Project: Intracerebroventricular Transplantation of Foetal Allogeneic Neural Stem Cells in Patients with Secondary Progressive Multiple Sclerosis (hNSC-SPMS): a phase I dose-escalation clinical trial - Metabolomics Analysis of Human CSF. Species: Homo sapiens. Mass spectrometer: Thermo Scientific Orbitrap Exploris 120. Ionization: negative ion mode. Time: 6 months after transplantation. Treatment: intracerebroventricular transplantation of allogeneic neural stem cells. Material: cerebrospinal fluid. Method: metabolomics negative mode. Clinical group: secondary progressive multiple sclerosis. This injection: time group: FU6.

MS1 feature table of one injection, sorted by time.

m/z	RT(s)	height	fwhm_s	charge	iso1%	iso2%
420.9937	36	2.0e5	4	-	-	-
348.8145	36	1.7e5	2	-	-	-
424.9015	36	1.4e5	2	-	-	-
558.9158	36	1.3e5	3	-	-	-
312.9532	36	1.2e5	3	-	-	-
630.9933	36	1.1e5	2	-	-	-
124.0404	36	1.0e5	15	-	-	-
345.9103	36	1.0e5	3	-	-	-
115.0513	36	9.6e4	28	-	-	-
518.9609	36	7.5e4	2	-	-	-
358.0449	36	6.8e4	3	-	-	-
98.9559	36	7.1e5	4	-	-	-
248.9784	36	2.4e5	2	-	-	-
304.8981	36	2.1e5	1	-	-	-
482.1612	36	1.8e5	5	-	-	-
97.9595	36	1.4e5	4	-	-	-
137.8918	36	1.2e5	3	-	-	-
330.8419	36	1.1e5	1	-	-	-
159.0299	36	8.2e4	2	-	-	-
254.9816	36	9.5e5	4	1	7	-
136.8917	36	9.0e5	3	-	-	-
237.0074	36	6.8e5	5	-	-	-
264.9434	36	4.4e5	2	-	-	-
135.8948	36	3.7e5	3	-	-	-
94.9808	36	2.4e5	5	-	-	-
266.9404	36	1.8e5	3	-	-	-
132.9002	36	1.7e5	3	-	-	-
286.8238	36	1.6e5	1	-	-	-
98.9644	36	1.2e5	4	-	-	-
220.9535	36	1.1e5	2	-	-	-
190.8540	36	1.1e5	1	-	-	-
302.0994	36	1.1e5	3	-	-	-
91.0221	36	9.8e4	4	-	-	-
350.8100	36	8.3e4	2	-	-	-
275.0079	36	7.6e4	4	-	-	-
178.9051	37	1.1e6	3	-	-	-
85.0294	37	1.0e6	2	-	-	-
188.8565	37	8.3e5	2	-	-	-
286.9088	37	8.0e5	4	-	-	-
174.0409	37	4.4e5	3	-	-	-
